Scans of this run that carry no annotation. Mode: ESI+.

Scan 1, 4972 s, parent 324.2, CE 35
strong (>30%): 268.2
weak (<5%): 212.1

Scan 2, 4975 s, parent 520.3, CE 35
strong (>30%): 184.0 503.5 504.4
medium (5-30%): 185.0 186.0 502.8

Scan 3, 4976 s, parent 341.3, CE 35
strong (>30%): 325.2
medium (5-30%): 307.3

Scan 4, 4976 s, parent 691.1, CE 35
strong (>30%): 445.5 447.4 509.2 529.3 556.8 560.8 603.6 629.8 631.5 632.3 645.5 672.6 673.5
medium (5-30%): 239.1

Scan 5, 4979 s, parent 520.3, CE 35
strong (>30%): 184.0 503.4 504.5
medium (5-30%): 185.1 186.1

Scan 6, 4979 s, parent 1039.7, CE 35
strong (>30%): 502.5 520.4
medium (5-30%): 623.4
weak (<5%): 534.4

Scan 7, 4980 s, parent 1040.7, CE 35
strong (>30%): 502.4 520.4 521.4
medium (5-30%): 503.5 623.3
weak (<5%): 534.6 624.2

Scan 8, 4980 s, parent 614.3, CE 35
strong (>30%): 307.4 319.2 327.2 482.3 553.7 555.2 572.2 583.4 596.0 596.9
medium (5-30%): 277.9 309.2 373.2 507.3

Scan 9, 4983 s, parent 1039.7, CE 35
strong (>30%): 502.4 520.5
medium (5-30%): 534.4 623.3

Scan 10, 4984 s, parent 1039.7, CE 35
strong (>30%): 502.4 520.4
medium (5-30%): 503.5 521.4 534.5 623.2

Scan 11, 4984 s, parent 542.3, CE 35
strong (>30%): 483.3

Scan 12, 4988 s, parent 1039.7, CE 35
strong (>30%): 502.4 520.4
medium (5-30%): 534.5 623.4

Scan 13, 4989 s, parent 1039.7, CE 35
strong (>30%): 502.4 520.3
medium (5-30%): 503.5 521.5 534.4 623.3

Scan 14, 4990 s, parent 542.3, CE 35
strong (>30%): 483.4

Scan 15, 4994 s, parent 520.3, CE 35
strong (>30%): 502.4
medium (5-30%): 184.1

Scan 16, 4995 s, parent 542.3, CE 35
strong (>30%): 483.3

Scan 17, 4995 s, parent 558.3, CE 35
strong (>30%): 499.3
medium (5-30%): 369.2 539.3
weak (<5%): 498.7 507.0 540.6

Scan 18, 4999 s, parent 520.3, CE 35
strong (>30%): 184.0 502.4

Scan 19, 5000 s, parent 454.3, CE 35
strong (>30%): 314.3 437.3
medium (5-30%): 313.2 367.2 382.0 393.6 397.5 408.4 409.3 436.6
weak (<5%): 183.9 267.2 381.2 392.5

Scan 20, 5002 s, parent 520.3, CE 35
strong (>30%): 184.1 502.4

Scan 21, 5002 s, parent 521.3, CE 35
strong (>30%): 184.0 503.4
medium (5-30%): 185.1 502.4

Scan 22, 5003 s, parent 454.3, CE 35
strong (>30%): 314.4 437.2
medium (5-30%): 313.3 394.2 436.3

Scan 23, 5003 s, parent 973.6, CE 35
strong (>30%): 452.4 467.6 520.2 626.7 685.4 714.3 844.1 886.0 945.2 954.9 955.5
medium (5-30%): 510.8 622.8 825.5

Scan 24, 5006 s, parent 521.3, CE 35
strong (>30%): 184.0 503.5
medium (5-30%): 185.0 502.4

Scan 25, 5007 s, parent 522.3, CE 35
strong (>30%): 184.0 503.4 504.4
medium (5-30%): 185.0 186.0

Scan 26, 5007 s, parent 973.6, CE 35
strong (>30%): 495.8 509.6 553.1 563.1 611.2 667.7 759.7 855.7 901.7 912.0 942.4 946.3 955.3
medium (5-30%): 927.8

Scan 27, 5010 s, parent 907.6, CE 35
strong (>30%): 313.2 454.2
medium (5-30%): 379.4 393.1 433.5 436.2 758.3 803.2 827.9 846.1 864.1
weak (<5%): 295.3 659.6 869.3

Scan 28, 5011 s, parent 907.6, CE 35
strong (>30%): 454.2
medium (5-30%): 313.3 436.1 455.1 845.8 889.2
weak (<5%): 393.1 437.3 680.3 752.7 846.9 890.8

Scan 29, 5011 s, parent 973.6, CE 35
strong (>30%): 679.7 913.2 929.4 945.1 955.7
medium (5-30%): 409.3 533.5 553.4 697.7 813.3 837.5 927.8 937.0 942.5

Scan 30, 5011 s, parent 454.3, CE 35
strong (>30%): 315.3 437.7 438.4
medium (5-30%): 313.3 314.3 395.2 436.0

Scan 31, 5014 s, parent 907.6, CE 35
strong (>30%): 454.2
medium (5-30%): 313.3 436.2 845.9
weak (<5%): 376.2 393.2 685.2 888.9

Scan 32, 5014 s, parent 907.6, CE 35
strong (>30%): 454.2
medium (5-30%): 313.3 393.4 436.3 455.3
weak (<5%): 846.1 847.6 890.1

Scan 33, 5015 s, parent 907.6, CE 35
strong (>30%): 314.3 437.6 454.3 455.2
medium (5-30%): 313.2 436.3 456.1 517.6 533.2 681.9 833.3 851.8 871.1 891.3

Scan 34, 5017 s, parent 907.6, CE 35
strong (>30%): 313.3 454.2
medium (5-30%): 436.3

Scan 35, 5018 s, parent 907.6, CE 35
strong (>30%): 454.2
medium (5-30%): 313.3 436.2 455.3
weak (<5%): 314.5 393.2 845.8 847.1

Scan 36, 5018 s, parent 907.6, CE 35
strong (>30%): 313.3 454.3 455.2 456.4 778.6
medium (5-30%): 314.2 315.3 556.5 615.1 645.6 671.1 755.4 845.4 891.2

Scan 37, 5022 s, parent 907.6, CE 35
strong (>30%): 313.3 454.0 455.2 456.4
medium (5-30%): 314.5 425.4 436.2 437.2 438.3 569.3 703.2 749.8 875.4 891.1

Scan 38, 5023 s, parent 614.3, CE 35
strong (>30%): 267.1 313.1 365.3 391.4 399.3 572.1 573.2 579.4 596.0 597.1
medium (5-30%): 377.3 547.2 556.4 568.4

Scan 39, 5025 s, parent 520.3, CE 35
strong (>30%): 184.0 502.5

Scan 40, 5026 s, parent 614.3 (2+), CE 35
strong (>30%): 399.2 572.2 573.5 585.8 596.2 597.4
medium (5-30%): 331.3 338.1 369.3 389.4 447.1 516.5 540.2 555.1

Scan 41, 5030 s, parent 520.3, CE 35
strong (>30%): 184.0 502.4

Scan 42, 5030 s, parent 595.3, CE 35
strong (>30%): 335.3 577.2
medium (5-30%): 507.4 535.4 552.1 559.1
weak (<5%): 275.3 317.0 423.3 437.4 549.5 578.2

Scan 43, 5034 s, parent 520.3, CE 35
strong (>30%): 184.0 502.4

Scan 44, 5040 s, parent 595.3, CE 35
strong (>30%): 335.2 577.2
medium (5-30%): 317.3 535.5 559.3 576.2
weak (<5%): 365.3 423.4 433.3 493.4 572.4 578.9

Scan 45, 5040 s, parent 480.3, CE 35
strong (>30%): 339.4
medium (5-30%): 462.3

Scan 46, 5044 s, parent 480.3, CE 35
strong (>30%): 339.3
medium (5-30%): 462.2

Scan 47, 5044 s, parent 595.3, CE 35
strong (>30%): 335.3
medium (5-30%): 243.2 535.4 559.3 576.6 577.3
weak (<5%): 317.3 465.3 521.3 537.4 585.8

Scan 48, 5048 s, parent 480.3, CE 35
strong (>30%): 339.3
medium (5-30%): 462.3

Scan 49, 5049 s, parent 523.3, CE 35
strong (>30%): 338.3
medium (5-30%): 337.3 505.3
weak (<5%): 504.5

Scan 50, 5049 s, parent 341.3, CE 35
strong (>30%): 323.2
medium (5-30%): 135.0 247.2
weak (<5%): 231.0 305.3

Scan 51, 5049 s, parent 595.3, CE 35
strong (>30%): 336.2 577.7 578.4
medium (5-30%): 322.3 335.3 360.2 407.7 492.2 494.0 535.8 536.5 545.8 560.2 564.3

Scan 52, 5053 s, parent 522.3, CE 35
strong (>30%): 338.4
medium (5-30%): 337.3 504.6 505.2

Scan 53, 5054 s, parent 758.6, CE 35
strong (>30%): 319.2 342.4 503.3 578.0 586.2 665.7 679.5 697.0 712.0 727.3 740.2 741.0
medium (5-30%): 376.4 657.9

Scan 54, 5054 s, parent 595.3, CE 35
strong (>30%): 336.3 577.6 578.4
medium (5-30%): 335.3 412.1 422.3 460.2 463.8 535.6 547.1 557.1 560.3 561.3 579.5

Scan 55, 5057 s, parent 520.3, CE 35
strong (>30%): 184.1 502.4

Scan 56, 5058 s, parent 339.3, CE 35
strong (>30%): 109.0 121.0 135.0 149.1 247.2 265.2 321.2
medium (5-30%): 106.9 110.9 123.0 151.0 153.1 163.1 177.1

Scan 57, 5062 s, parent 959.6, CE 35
strong (>30%): 339.4 480.0
medium (5-30%): 683.3 875.1 893.6 913.4 914.8 927.1 941.7
weak (<5%): 309.0 449.3 621.6 678.4 803.2

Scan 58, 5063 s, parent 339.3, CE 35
strong (>30%): 109.0 120.9 135.0 149.1 163.0 247.3 265.3 321.2
medium (5-30%): 106.9 151.0 153.1 165.1 177.0 191.1

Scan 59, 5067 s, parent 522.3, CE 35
strong (>30%): 337.2
medium (5-30%): 504.3
weak (<5%): 503.7

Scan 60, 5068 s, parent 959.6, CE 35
strong (>30%): 339.4 480.1
medium (5-30%): 435.1 453.7 457.3 491.3 511.6 535.5 769.6 838.7 846.1 865.6 887.4
weak (<5%): 941.2

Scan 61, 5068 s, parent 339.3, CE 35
strong (>30%): 109.0 120.9 135.1 149.1 163.1 247.2 265.3 321.4
medium (5-30%): 107.1 111.0 123.0 151.1 165.1 177.1

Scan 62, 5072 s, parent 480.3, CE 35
strong (>30%): 339.3
weak (<5%): 462.3

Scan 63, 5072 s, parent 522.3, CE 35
strong (>30%): 337.3
medium (5-30%): 503.5 504.3

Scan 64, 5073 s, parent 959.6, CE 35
strong (>30%): 339.3 480.1
medium (5-30%): 353.4 722.6 940.6
weak (<5%): 346.3 439.4 555.5 737.3 811.5 867.6 898.9 902.0 903.4

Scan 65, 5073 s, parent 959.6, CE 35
strong (>30%): 339.3 480.1 932.9
medium (5-30%): 340.4 416.2 481.2 502.4 532.4 548.4 567.0 943.0
weak (<5%): 517.8 664.3 902.7

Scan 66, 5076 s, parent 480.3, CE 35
strong (>30%): 339.3
weak (<5%): 462.2

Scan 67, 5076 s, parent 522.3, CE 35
strong (>30%): 337.3
medium (5-30%): 504.3

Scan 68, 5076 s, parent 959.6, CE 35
strong (>30%): 339.2 480.0
medium (5-30%): 462.4 475.1 697.0 733.6 756.0 769.4 790.1 873.7 922.5 925.5 930.6 941.6

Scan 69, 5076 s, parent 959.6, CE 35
strong (>30%): 339.4 340.3 479.7 480.3 481.2
medium (5-30%): 475.0 551.4 622.4 640.6 685.2 798.0 832.5 900.6 932.6

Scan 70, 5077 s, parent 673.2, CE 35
strong (>30%): 265.2 339.7 383.3 407.6 409.2 427.4 549.5 599.7 616.1 636.4 637.3 654.4 655.2 655.8

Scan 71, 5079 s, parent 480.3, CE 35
strong (>30%): 339.3
weak (<5%): 462.2

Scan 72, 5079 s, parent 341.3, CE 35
strong (>30%): 323.3
medium (5-30%): 121.1 135.0 217.1 247.3
weak (<5%): 149.1 231.2 299.3 305.2

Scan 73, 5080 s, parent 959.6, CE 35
strong (>30%): 480.2 561.4
medium (5-30%): 339.6 459.3 603.7 617.4 658.3 695.5 705.3 773.4 801.6 923.7 940.9 942.0

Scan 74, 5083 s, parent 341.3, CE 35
strong (>30%): 323.3
medium (5-30%): 121.0 135.0 247.3
weak (<5%): 149.0 217.1 231.2 305.3

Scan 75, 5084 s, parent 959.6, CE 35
strong (>30%): 339.1 480.0 599.4 750.1 786.5 829.5
medium (5-30%): 645.3 679.3 703.5 711.3 748.7 823.7 941.2 941.9

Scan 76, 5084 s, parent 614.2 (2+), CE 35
strong (>30%): 379.4 393.5 408.3 520.3 523.8 540.1 551.1 555.1 572.3 573.1 578.5 595.5 596.5 597.1

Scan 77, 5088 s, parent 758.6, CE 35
strong (>30%): 365.0 502.8 543.6 702.9 715.2 740.3
medium (5-30%): 281.2 388.2 471.4 473.1 583.7 596.5 612.5 741.3

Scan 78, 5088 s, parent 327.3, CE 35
strong (>30%): 310.2
medium (5-30%): 250.2 282.2 309.4
weak (<5%): 200.1 214.1 228.3 292.1

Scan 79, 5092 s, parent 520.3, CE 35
strong (>30%): 184.1 502.4

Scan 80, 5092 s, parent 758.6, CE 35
strong (>30%): 281.2 429.1 473.0 578.0 594.6 667.0 711.9 739.7
medium (5-30%): 230.8 340.1 411.5 512.4 600.3 686.9

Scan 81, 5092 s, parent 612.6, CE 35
strong (>30%): 450.2 566.4 576.4 594.3
medium (5-30%): 207.6 357.0 431.8 467.4 522.4 529.9 559.5 560.9 569.4 595.4

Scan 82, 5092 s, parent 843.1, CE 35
strong (>30%): 353.0 497.2 525.5 543.3 552.4 690.5 699.5 706.7 724.3 737.8 741.9 756.3 823.9 825.0

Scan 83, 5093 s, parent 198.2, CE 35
strong (>30%): 68.9 80.9 82.9 92.8 94.9 96.9 99.9 107.0 111.0 121.0 128.0 180.1
medium (5-30%): 78.9 114.0

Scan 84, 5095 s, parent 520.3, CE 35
strong (>30%): 184.0 502.4

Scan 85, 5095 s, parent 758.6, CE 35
strong (>30%): 409.6 421.7 498.2 502.9 532.0 567.5 659.9 721.8 734.9 740.3
medium (5-30%): 446.7 526.3 698.5 730.1

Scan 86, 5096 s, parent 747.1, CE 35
strong (>30%): 329.4 407.6 451.3 513.5 531.8 545.4 616.1 617.2 655.6 659.9 700.5 708.6 728.5 729.4

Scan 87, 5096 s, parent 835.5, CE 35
strong (>30%): 269.3 307.1 440.1 485.0 501.1 523.6 557.6 597.6 738.6 761.4 769.6 799.5 817.3 818.6

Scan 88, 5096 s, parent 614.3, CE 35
strong (>30%): 540.7 553.9 572.2 596.3 597.1
medium (5-30%): 180.6 305.6 397.9 418.5 481.3 513.6 569.6 573.2 595.6

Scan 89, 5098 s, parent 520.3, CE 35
strong (>30%): 184.0 502.4

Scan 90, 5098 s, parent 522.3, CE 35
strong (>30%): 337.4
medium (5-30%): 184.0 503.5 504.4
weak (<5%): 185.0

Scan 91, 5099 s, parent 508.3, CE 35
strong (>30%): 490.4
medium (5-30%): 184.0 388.5
weak (<5%): 491.4

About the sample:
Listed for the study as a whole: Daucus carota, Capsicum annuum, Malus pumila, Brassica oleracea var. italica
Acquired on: LTQ-FT (Thermo Fisher Scientific)
Sample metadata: isolate: KDRI2022_SE62_KP010; organism: Citrus unshiu; tissue: peeled fruit
Title: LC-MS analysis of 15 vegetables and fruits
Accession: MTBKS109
